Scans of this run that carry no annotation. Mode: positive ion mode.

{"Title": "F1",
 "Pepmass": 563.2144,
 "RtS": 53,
 "masses": [195.0360, 116.9672, 371.0599, 459.0354, 59.0621, 134.9810],
 "heights": [1000, 84, 76, 48, 47, 39]}

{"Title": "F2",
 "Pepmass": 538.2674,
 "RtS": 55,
 "masses": [451.1661, 538.2724, 493.2121, 395.1047, 195.0376, 377.0950, 433.1638, 387.2053, 331.1280, 175.0131, 331.1443, 147.0220, 196.0379, 283.0481],
 "heights": [1000, 994, 418, 400, 239, 221, 200, 167, 162, 96, 85, 59, 51, 41]}

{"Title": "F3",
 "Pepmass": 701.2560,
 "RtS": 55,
 "masses": [701.2572, 195.0359, 645.1962, 451.1671, 116.9682],
 "heights": [1000, 581, 152, 83, 51]}

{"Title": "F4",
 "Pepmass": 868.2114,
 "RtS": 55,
 "masses": [614.1631, 868.2136, 808.1917, 674.1796, 570.1744],
 "heights": [1000, 752, 705, 125, 79]}

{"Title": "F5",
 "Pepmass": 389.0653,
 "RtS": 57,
 "masses": [195.0361, 116.9690, 371.0565, 389.0663, 134.9792],
 "heights": [1000, 329, 157, 48, 46]}

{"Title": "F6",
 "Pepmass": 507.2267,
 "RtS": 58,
 "masses": [451.1635, 395.1068, 331.1317, 195.0351, 377.0941, 433.1516, 387.2001, 405.9450, 444.9153, 433.1674, 175.0179, 331.1481],
 "heights": [1000, 246, 176, 146, 81, 78, 67, 61, 48, 47, 45, 41]}

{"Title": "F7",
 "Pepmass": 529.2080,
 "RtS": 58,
 "masses": [473.1457, 529.2115, 409.1728, 195.0360],
 "heights": [1000, 396, 239, 32]}

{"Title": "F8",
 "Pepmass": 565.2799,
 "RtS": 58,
 "masses": [565.2782, 371.0527, 195.0358, 509.2176, 59.0631, 329.0078, 310.9951, 451.1646, 116.9684],
 "heights": [1000, 582, 182, 145, 110, 78, 39, 23, 21]}

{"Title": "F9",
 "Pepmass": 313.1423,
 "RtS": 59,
 "masses": [91.0558, 149.0235, 313.1406, 119.0917, 118.0881, 205.0856, 239.0834],
 "heights": [1000, 983, 613, 398, 329, 219, 36]}

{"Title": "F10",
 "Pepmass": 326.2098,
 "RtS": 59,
 "masses": [326.2114, 165.0538, 127.0910, 253.1399, 197.0778, 131.0896, 161.0908, 128.1092, 235.1367, 84.0977, 59.0684],
 "heights": [1000, 304, 267, 215, 190, 155, 129, 77, 52, 31, 26]}

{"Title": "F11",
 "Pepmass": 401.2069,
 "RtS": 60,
 "masses": [59.0640, 289.0768, 341.0941, 149.0171],
 "heights": [1000, 222, 194, 40]}

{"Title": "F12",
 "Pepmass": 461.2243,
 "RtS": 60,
 "masses": [461.2253, 165.0256, 353.1967, 195.0384, 356.9046, 271.2050],
 "heights": [1000, 176, 129, 125, 52, 23]}

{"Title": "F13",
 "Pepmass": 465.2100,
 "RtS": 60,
 "masses": [465.2148, 405.1616, 349.0976, 293.0326, 447.1389, 195.0318, 223.0616, 405.1863, 59.0643, 57.0835, 195.0446, 59.0717, 57.0739],
 "heights": [1000, 643, 571, 268, 147, 134, 78, 70, 67, 53, 49, 40, 26]}

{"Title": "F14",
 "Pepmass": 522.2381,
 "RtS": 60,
 "masses": [449.1505, 393.0825, 505.2157, 337.0247, 522.2360, 105.0701, 385.1683, 265.1143, 260.9956],
 "heights": [1000, 437, 280, 185, 96, 80, 73, 46, 45]}

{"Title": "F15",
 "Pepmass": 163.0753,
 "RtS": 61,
 "masses": [105.0356, 163.0785, 77.0400, 53.0476, 51.0287, 51.0242, 50.0184],
 "heights": [1000, 990, 599, 89, 58, 56, 48]}

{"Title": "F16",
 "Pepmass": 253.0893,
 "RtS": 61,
 "masses": [195.0358, 116.9683, 59.0641, 253.0889, 134.9781, 114.9535, 152.9895],
 "heights": [1000, 897, 482, 99, 74, 47, 31]}

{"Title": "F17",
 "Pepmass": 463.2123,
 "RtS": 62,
 "masses": [463.2108, 59.0639, 407.0898, 433.1894, 257.0444, 59.0726, 384.9684, 430.0967, 444.9962, 116.9684, 195.0309, 59.0901, 446.1300, 421.9198, 365.1316, 342.0158],
 "heights": [1000, 278, 83, 68, 66, 53, 48, 34, 29, 27, 23, 19, 17, 17, 16, 15]}

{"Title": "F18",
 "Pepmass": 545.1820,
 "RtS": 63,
 "masses": [489.1202, 545.1821, 195.0375, 425.1540, 116.9699],
 "heights": [1000, 992, 167, 67, 60]}

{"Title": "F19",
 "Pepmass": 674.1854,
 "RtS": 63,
 "masses": [614.1580, 674.1821, 559.1409, 441.9851, 618.0166, 511.1566, 500.1160, 560.1498, 570.1619, 632.1704, 560.1860, 636.0236],
 "heights": [1000, 715, 454, 291, 88, 80, 79, 63, 53, 44, 42, 33]}

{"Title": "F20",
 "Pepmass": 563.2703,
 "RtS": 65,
 "masses": [563.2738, 371.0496, 369.0387, 195.0368, 59.0649, 503.2356, 116.9700, 329.0092, 503.1280, 501.1556, 369.0090, 184.0709, 503.3068, 415.0056, 415.0430, 329.0015, 59.0792, 545.2105, 134.9780, 377.0397, 193.0265, 545.0969, 505.2391, 365.1609],
 "heights": [1000, 288, 221, 190, 159, 62, 52, 50, 50, 50, 40, 39, 37, 34, 34, 30, 30, 26, 26, 22, 15, 13, 12, 11]}

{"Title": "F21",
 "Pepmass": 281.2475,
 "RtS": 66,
 "masses": [281.2461, 239.1461, 150.0249, 263.2385, 197.1007, 198.1307, 67.0572, 151.0230, 127.0830, 149.0231, 122.0391, 107.0897, 57.0811, 214.9734, 161.1006, 69.0729, 81.0846, 81.0728, 175.1455, 147.1187, 108.0891, 102.0928, 71.0907, 57.0753],
 "heights": [1000, 725, 688, 580, 439, 377, 329, 302, 252, 218, 197, 139, 135, 131, 113, 93, 80, 60, 59, 54, 46, 45, 38, 34]}

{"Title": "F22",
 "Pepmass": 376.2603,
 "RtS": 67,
 "masses": [376.2580, 302.1826, 341.2728, 232.9784, 185.1286, 275.1755, 256.9673, 209.1275, 116.9691, 85.0434],
 "heights": [1000, 241, 205, 169, 100, 92, 59, 53, 40, 17]}

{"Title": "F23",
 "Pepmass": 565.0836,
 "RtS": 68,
 "masses": [371.0544, 195.0361, 329.0067, 565.0793, 310.9972, 268.9489],
 "heights": [1000, 256, 139, 79, 63, 36]}

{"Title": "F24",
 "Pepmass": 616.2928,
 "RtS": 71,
 "masses": [616.2894, 556.2690, 422.2395, 184.0743, 317.1795, 500.2534, 104.1077, 557.1733, 422.2271, 557.1468, 441.1632, 420.9015, 453.1671, 500.2317, 580.0527, 497.1829, 471.1345, 421.2300, 296.0530, 512.1796, 195.0336, 437.1725, 422.2616, 497.2087, 86.1062, 471.1995],
 "heights": [1000, 350, 130, 117, 79, 60, 53, 50, 48, 32, 28, 27, 26, 25, 24, 22, 22, 21, 17, 15, 14, 14, 14, 12, 12, 12]}

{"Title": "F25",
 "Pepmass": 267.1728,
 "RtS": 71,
 "masses": [98.9855, 267.1711, 155.0471, 211.1093, 80.9807],
 "heights": [1000, 344, 255, 158, 66]}

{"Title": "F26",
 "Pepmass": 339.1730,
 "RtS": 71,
 "masses": [256.9653, 227.0414, 219.0189, 283.1097, 274.9703, 127.0859, 283.1306, 159.0012, 214.9612, 98.9826, 98.9736],
 "heights": [1000, 371, 243, 237, 153, 116, 104, 78, 60, 50, 41]}

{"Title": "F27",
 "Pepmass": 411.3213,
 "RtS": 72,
 "masses": [217.0168, 411.3246, 150.0265, 393.3173, 394.2386, 147.1162, 195.0353, 149.0233, 161.1330, 201.1620, 241.1985, 81.0739, 115.0737],
 "heights": [1000, 271, 119, 79, 66, 60, 60, 47, 46, 42, 41, 39, 36]}

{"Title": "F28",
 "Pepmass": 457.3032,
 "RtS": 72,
 "masses": [457.3035, 59.0642, 397.0007, 399.2432, 399.2674, 232.9842],
 "heights": [1000, 452, 107, 49, 49, 30]}

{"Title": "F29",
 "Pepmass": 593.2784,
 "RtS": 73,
 "masses": [195.0361, 593.2828, 399.2502, 116.9687],
 "heights": [1000, 578, 110, 106]}

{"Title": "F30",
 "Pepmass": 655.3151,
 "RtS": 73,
 "masses": [655.3145, 599.2531, 543.1980, 539.0980, 595.1737, 595.1587, 313.1171, 369.1846, 223.0501, 195.0368, 184.0753, 104.1058, 622.2679, 405.1439, 487.1325, 335.1854, 283.1144, 279.1151],
 "heights": [1000, 200, 103, 56, 56, 50, 38, 37, 18, 17, 15, 14, 12, 10, 9, 9, 8, 8]}

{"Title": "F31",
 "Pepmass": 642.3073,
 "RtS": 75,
 "masses": [642.3073, 582.2839, 343.1957, 526.2632, 479.1873, 104.1079, 523.2172, 640.2830, 282.0396, 503.1810, 367.1957, 463.2016, 236.9808, 399.2233, 467.1832, 530.7386, 606.2832, 566.3204, 560.2917, 240.0984, 86.1009],
 "heights": [1000, 240, 126, 89, 86, 48, 39, 20, 20, 18, 18, 16, 15, 14, 13, 10, 9, 8, 8, 8, 7]}

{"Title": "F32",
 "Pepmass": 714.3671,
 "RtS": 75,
 "masses": [520.3404, 184.0737, 714.3730],
 "heights": [1000, 326, 196]}

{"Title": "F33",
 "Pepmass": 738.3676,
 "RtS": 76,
 "masses": [544.3386, 184.0734, 738.3652, 526.3276],
 "heights": [1000, 281, 158, 45]}

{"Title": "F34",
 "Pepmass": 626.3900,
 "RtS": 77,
 "masses": [568.3400, 184.0724, 626.3931, 104.1084],
 "heights": [1000, 107, 56, 41]}

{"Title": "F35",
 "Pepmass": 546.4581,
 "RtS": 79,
 "masses": [184.0740, 528.3354, 185.0770, 186.0782, 104.1088, 105.1120, 544.6199, 125.0007, 86.0987],
 "heights": [1000, 526, 448, 286, 228, 82, 77, 64, 46]}

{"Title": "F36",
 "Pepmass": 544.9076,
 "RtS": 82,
 "masses": [184.0740, 526.3288, 104.1091, 125.0005, 86.0985, 542.6218, 166.0629, 258.1093],
 "heights": [1000, 370, 214, 113, 71, 50, 36, 32]}

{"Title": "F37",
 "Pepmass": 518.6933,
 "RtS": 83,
 "masses": [500.3061, 455.1863, 184.0775],
 "heights": [1000, 954, 152]}

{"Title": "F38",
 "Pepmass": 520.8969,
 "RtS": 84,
 "masses": [184.0733, 502.3282, 104.1083, 125.0006, 86.0984, 518.6906, 337.2739, 258.1099, 503.3317, 166.0629],
 "heights": [1000, 401, 218, 105, 67, 55, 43, 33, 32, 30]}

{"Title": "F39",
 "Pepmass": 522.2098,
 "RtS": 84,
 "masses": [184.0737, 185.0767, 504.3322, 503.3329, 104.1089, 186.0789, 519.7347, 125.0023, 105.1110, 520.7047, 86.0985],
 "heights": [1000, 359, 314, 287, 252, 210, 110, 103, 59, 57, 51]}

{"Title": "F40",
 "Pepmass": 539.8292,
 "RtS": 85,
 "masses": [503.3324, 104.1088, 455.1855, 502.3230, 510.2797, 319.1945, 502.2590, 320.1996, 538.1112, 240.0994, 162.9472, 456.1805, 184.0722, 473.2033, 508.6959, 296.0555, 337.2724, 86.0964, 456.1966, 338.2868, 280.1473, 105.1137, 501.2769, 509.7743, 203.0466, 502.3622, 192.9539, 444.2600],
 "heights": [1000, 770, 703, 620, 431, 404, 303, 260, 164, 149, 134, 119, 112, 110, 95, 93, 90, 85, 84, 84, 79, 78, 75, 72, 60, 57, 56, 53]}

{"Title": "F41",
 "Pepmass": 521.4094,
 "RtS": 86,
 "masses": [184.0738, 503.3316, 185.0762, 104.1089, 125.0004, 105.1118, 519.6945, 86.0989, 338.2773],
 "heights": [1000, 497, 322, 256, 75, 72, 63, 53, 42]}

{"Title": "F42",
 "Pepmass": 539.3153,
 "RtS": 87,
 "masses": [539.3133, 184.0734, 502.3258, 455.1901, 104.1078, 319.1971, 509.7756, 502.2615, 185.0757, 240.0985, 337.2746, 124.9992, 479.1824, 162.9494, 503.3323, 86.0979, 104.1197, 166.0635, 338.2832, 499.2125, 473.1933, 337.2881, 203.0495, 500.7720, 473.2219, 443.1907, 192.9555, 236.9805],
 "heights": [1000, 172, 145, 98, 95, 88, 72, 49, 41, 37, 36, 30, 20, 20, 19, 17, 16, 16, 13, 12, 12, 11, 11, 10, 10, 10, 10, 10]}

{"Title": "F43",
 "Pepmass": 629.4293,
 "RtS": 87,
 "masses": [629.4291, 571.3553, 86.0990, 612.2441, 483.2560, 571.3876, 558.3632, 532.3313, 184.0752, 627.4365, 556.1705, 483.2359, 558.3399, 56.0593, 337.2609],
 "heights": [1000, 336, 194, 114, 93, 73, 54, 53, 42, 38, 36, 34, 18, 17, 14]}

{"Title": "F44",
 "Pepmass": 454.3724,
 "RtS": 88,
 "masses": [437.3519, 89.0595, 283.1761, 57.0751],
 "heights": [1000, 347, 118, 53]}

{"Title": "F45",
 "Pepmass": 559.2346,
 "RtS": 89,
 "masses": [542.2068, 486.1441, 559.2311, 223.0517, 430.0802, 297.1252, 335.1767, 500.2242, 279.1148, 353.1868, 271.2068],
 "heights": [1000, 200, 114, 66, 58, 47, 46, 43, 41, 36, 31]}

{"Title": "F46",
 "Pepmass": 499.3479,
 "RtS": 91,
 "masses": [499.3483, 184.0736, 186.0782, 185.0764, 187.0832, 481.3279, 125.0014, 366.0191, 481.3651, 127.0026, 86.0979, 59.0658],
 "heights": [1000, 325, 288, 198, 59, 31, 24, 21, 20, 15, 12, 11]}

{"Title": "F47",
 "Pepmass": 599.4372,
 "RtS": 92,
 "masses": [599.4384, 104.1083, 558.2678, 518.3182, 515.3069, 232.9820, 217.0157, 538.2014, 273.1798],
 "heights": [1000, 155, 17, 16, 16, 11, 11, 8, 6]}

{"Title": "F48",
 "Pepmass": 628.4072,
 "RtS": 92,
 "masses": [570.3563, 184.0732, 628.4029],
 "heights": [1000, 260, 118]}

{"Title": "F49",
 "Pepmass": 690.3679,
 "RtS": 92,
 "masses": [496.3395, 184.0735, 690.3665, 478.3288],
 "heights": [1000, 336, 194, 32]}

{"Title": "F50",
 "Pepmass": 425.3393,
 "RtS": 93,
 "masses": [425.3420, 255.2092, 145.0999, 201.1694, 315.2378, 407.3249, 408.2963, 257.2252, 365.0551, 237.1816, 187.1555, 105.0756, 159.1179, 241.1998, 135.1149, 85.0313, 116.9655, 203.1796, 163.1503, 257.2426, 195.0360, 109.1021, 81.0702],
 "heights": [1000, 131, 82, 64, 60, 57, 46, 44, 43, 39, 31, 29, 29, 26, 26, 26, 18, 16, 14, 9, 8, 6, 5]}

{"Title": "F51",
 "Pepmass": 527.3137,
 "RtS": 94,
 "masses": [527.3150, 184.0752, 478.3457, 104.1090, 510.3152, 455.1827, 426.1583, 425.1483, 497.8113, 313.2761, 222.0918, 125.0000],
 "heights": [1000, 257, 140, 98, 54, 51, 50, 50, 36, 28, 12, 9]}

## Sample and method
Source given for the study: Homo sapiens/Rattus norvegicus
Method: QTOF positive mode
Study: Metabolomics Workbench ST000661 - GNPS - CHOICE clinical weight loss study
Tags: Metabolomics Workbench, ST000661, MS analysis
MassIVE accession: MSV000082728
